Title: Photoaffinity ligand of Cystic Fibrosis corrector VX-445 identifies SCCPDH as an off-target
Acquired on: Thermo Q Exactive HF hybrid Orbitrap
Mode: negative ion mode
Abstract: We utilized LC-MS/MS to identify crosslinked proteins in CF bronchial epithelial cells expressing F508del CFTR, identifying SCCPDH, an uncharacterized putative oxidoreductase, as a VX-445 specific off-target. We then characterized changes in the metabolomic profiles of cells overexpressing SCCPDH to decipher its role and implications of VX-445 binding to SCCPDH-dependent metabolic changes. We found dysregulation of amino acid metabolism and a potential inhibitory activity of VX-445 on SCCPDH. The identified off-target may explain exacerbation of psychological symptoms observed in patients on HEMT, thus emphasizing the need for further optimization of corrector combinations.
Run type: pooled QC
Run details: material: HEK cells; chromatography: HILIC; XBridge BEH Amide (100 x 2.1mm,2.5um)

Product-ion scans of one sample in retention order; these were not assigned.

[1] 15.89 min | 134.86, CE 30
52.61 / 21; 55.77 / 20; 68.01 / 22; 82.53 / 20; 134.86 / 999

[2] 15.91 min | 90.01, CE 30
76.60 / 35; 83.51 / 26; 90.01 / 999

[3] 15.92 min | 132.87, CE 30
52.98 / 24; 61.40 / 22; 79.15 / 27; 111.16 / 25; 132.87 / 999

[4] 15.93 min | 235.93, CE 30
53.38 / 451; 76.39 / 405; 86.37 / 476; 102.95 / 639; 103.50 / 404; 103.92 / 999; 114.00 / 414; 123.95 / 647; 146.94 / 689; 147.15 / 421

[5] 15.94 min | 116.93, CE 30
57.92 / 46; 99.93 / 261; 116.93 / 999

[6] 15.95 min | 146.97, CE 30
55.26 / 85; 58.96 / 107; 59.47 / 96; 61.99 / 999; 76.05 / 86; 100.41 / 90; 102.95 / 259; 114.31 / 87; 126.55 / 91; 146.99 / 92

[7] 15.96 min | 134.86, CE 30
56.15 / 21; 62.18 / 20; 65.87 / 23; 92.23 / 21; 107.97 / 25; 134.86 / 999; 134.89 / 28

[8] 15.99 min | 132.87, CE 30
57.06 / 22; 57.43 / 25; 80.26 / 23; 90.68 / 27; 132.87 / 999

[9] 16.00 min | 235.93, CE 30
58.25 / 390; 59.09 / 408; 59.13 / 465; 87.93 / 504; 94.74 / 538; 103.92 / 999; 146.94 / 830; 211.37 / 706; 229.26 / 427

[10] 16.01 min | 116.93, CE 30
50.82 / 35; 51.80 / 39; 57.21 / 40; 64.93 / 42; 66.08 / 37; 71.42 / 40; 86.48 / 40; 99.93 / 243; 107.26 / 40; 116.93 / 999

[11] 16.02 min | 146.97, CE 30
56.93 / 70; 58.96 / 85; 61.99 / 999; 70.82 / 83; 87.93 / 112; 92.95 / 80; 94.19 / 95; 102.95 / 243; 123.95 / 114

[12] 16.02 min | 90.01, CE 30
57.89 / 29; 77.78 / 34; 90.01 / 999

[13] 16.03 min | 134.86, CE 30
67.56 / 19; 82.30 / 20; 85.03 / 26; 102.68 / 21; 134.86 / 999

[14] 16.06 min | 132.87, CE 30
61.17 / 21; 64.76 / 22; 69.13 / 22; 77.12 / 22; 88.67 / 22; 93.16 / 23; 97.67 / 26; 117.04 / 22; 130.84 / 21; 132.87 / 999

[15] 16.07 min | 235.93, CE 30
51.55 / 507; 53.94 / 398; 84.12 / 524; 102.95 / 530; 103.92 / 999; 146.94 / 798; 211.36 / 984; 229.77 / 503

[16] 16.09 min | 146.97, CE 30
51.42 / 91; 58.96 / 115; 61.99 / 999; 85.64 / 88; 87.93 / 131; 102.95 / 268; 123.59 / 78; 146.99 / 79

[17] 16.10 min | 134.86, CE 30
55.22 / 21; 118.66 / 21; 134.86 / 999

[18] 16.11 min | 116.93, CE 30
56.02 / 46; 70.90 / 46; 77.21 / 49; 88.17 / 49; 99.93 / 320; 116.93 / 999

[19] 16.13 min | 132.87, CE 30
51.55 / 24; 68.02 / 24; 111.78 / 27; 128.34 / 25; 132.87 / 999

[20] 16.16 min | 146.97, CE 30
51.52 / 79; 58.96 / 107; 59.09 / 88; 60.00 / 86; 61.99 / 999; 62.27 / 82; 70.43 / 83; 87.93 / 111; 102.95 / 274; 134.48 / 88

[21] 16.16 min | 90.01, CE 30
53.26 / 23; 64.99 / 27; 90.01 / 999

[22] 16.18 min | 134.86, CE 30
70.02 / 20; 124.61 / 20; 128.95 / 21; 134.86 / 999

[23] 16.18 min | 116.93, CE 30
57.98 / 49; 61.74 / 42; 91.94 / 41; 99.93 / 256; 100.53 / 42; 108.74 / 49; 116.93 / 999

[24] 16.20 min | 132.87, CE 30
67.34 / 23; 98.35 / 24; 132.87 / 999

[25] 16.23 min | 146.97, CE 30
61.99 / 999; 87.93 / 124; 93.37 / 78; 98.62 / 91; 102.95 / 277; 123.95 / 95; 132.71 / 81; 146.99 / 98

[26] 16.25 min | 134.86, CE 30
52.15 / 21; 55.10 / 22; 72.18 / 23; 88.94 / 24; 123.74 / 24; 134.86 / 999

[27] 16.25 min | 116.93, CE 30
51.27 / 41; 61.47 / 39; 79.49 / 40; 99.03 / 45; 99.93 / 280; 116.93 / 999

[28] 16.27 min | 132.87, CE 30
55.09 / 22; 65.20 / 26; 67.84 / 26; 72.08 / 30; 77.53 / 28; 99.73 / 24; 99.94 / 26; 132.87 / 999

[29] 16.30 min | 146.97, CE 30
52.22 / 73; 58.96 / 155; 61.99 / 999; 72.26 / 84; 76.65 / 96; 87.93 / 106; 91.52 / 81; 102.95 / 255

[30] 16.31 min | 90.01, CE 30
90.01 / 999

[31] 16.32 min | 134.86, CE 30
70.64 / 24; 105.93 / 25; 134.86 / 999

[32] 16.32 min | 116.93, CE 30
57.07 / 36; 60.52 / 33; 99.93 / 279; 113.92 / 40; 116.93 / 999

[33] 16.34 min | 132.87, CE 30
64.47 / 23; 72.61 / 22; 75.73 / 22; 102.57 / 23; 132.87 / 999

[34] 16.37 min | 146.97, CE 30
55.15 / 78; 58.96 / 117; 61.99 / 999; 80.86 / 88; 87.93 / 95; 102.95 / 240; 133.44 / 95; 135.80 / 88; 144.64 / 81; 146.99 / 86

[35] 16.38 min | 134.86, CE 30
51.63 / 23; 65.08 / 21; 88.80 / 24; 123.43 / 27; 134.86 / 999

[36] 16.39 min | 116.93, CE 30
50.36 / 39; 74.05 / 41; 81.08 / 52; 88.00 / 41; 90.01 / 41; 91.29 / 41; 92.75 / 40; 97.08 / 40; 99.93 / 249; 116.93 / 999

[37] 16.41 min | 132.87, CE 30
53.85 / 21; 60.24 / 22; 75.27 / 22; 89.91 / 21; 116.70 / 22; 132.87 / 999

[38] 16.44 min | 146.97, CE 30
58.96 / 117; 61.99 / 999; 66.91 / 98; 77.24 / 109; 87.93 / 214; 95.56 / 121; 102.95 / 321; 110.10 / 109; 134.63 / 127; 141.47 / 98

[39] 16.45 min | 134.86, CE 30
50.06 / 24; 50.99 / 21; 53.09 / 21; 56.19 / 24; 57.48 / 21; 75.84 / 24; 80.38 / 23; 80.42 / 24; 123.15 / 27; 134.86 / 999

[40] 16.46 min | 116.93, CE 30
50.71 / 38; 59.34 / 38; 99.93 / 300; 116.93 / 999; 117.02 / 50

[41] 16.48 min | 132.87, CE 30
62.41 / 25; 68.95 / 27; 91.34 / 25; 125.51 / 28; 132.87 / 999

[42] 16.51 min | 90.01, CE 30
54.62 / 27; 71.61 / 27; 78.74 / 32; 85.84 / 28; 90.01 / 999

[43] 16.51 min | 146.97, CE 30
57.74 / 88; 61.99 / 999; 62.81 / 79; 68.49 / 94; 69.00 / 98; 87.93 / 151; 102.95 / 277

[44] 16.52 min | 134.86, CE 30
61.27 / 20; 83.12 / 22; 119.31 / 25; 131.20 / 23; 134.86 / 999

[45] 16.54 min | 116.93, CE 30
54.58 / 50; 73.03 / 49; 80.16 / 46; 96.72 / 53; 99.93 / 265; 116.93 / 999

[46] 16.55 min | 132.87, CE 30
57.23 / 26; 73.24 / 28; 81.29 / 24; 90.28 / 28; 132.87 / 999

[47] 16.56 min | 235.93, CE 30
87.93 / 473; 102.95 / 615; 103.92 / 999; 124.08 / 561; 130.66 / 446; 146.94 / 581; 192.48 / 478; 205.30 / 494; 211.36 / 737; 211.38 / 606

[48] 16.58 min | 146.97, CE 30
57.40 / 77; 61.99 / 999; 87.93 / 110; 102.95 / 224; 112.21 / 87; 122.05 / 78; 123.95 / 92; 125.11 / 80; 130.48 / 83; 146.99 / 87

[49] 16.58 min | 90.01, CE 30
58.71 / 35; 78.32 / 30; 90.01 / 999

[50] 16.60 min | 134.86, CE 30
66.38 / 20; 134.86 / 999

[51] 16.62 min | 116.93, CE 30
57.97 / 40; 66.09 / 44; 67.93 / 47; 98.69 / 41; 99.93 / 218; 104.25 / 41; 116.93 / 999

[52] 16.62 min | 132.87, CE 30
54.99 / 21; 63.43 / 25; 99.95 / 24; 123.80 / 25; 132.87 / 999; 133.04 / 31

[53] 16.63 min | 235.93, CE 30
66.48 / 342; 74.76 / 313; 87.91 / 295; 87.93 / 293; 102.95 / 465; 103.92 / 999; 106.94 / 305; 137.52 / 334; 211.37 / 364; 233.13 / 290

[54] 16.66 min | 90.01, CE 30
59.77 / 28; 64.81 / 26; 86.22 / 32; 90.01 / 999

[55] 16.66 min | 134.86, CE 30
51.01 / 22; 62.12 / 22; 66.00 / 23; 71.41 / 24; 82.63 / 24; 114.61 / 26; 134.86 / 999

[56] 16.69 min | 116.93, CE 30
99.93 / 251; 105.15 / 38; 116.93 / 999

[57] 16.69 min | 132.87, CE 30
53.61 / 22; 67.54 / 24; 92.91 / 23; 105.33 / 24; 126.35 / 24; 130.27 / 23; 132.87 / 999

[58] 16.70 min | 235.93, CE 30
87.70 / 384; 87.85 / 371; 97.75 / 370; 103.92 / 999; 181.47 / 396; 211.37 / 795

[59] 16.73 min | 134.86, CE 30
50.28 / 22; 62.55 / 25; 122.97 / 24; 126.09 / 21; 134.86 / 999

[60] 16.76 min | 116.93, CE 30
57.68 / 47; 60.08 / 47; 61.65 / 43; 68.51 / 42; 76.50 / 43; 79.37 / 47; 94.48 / 41; 99.93 / 216; 101.97 / 45; 116.93 / 999
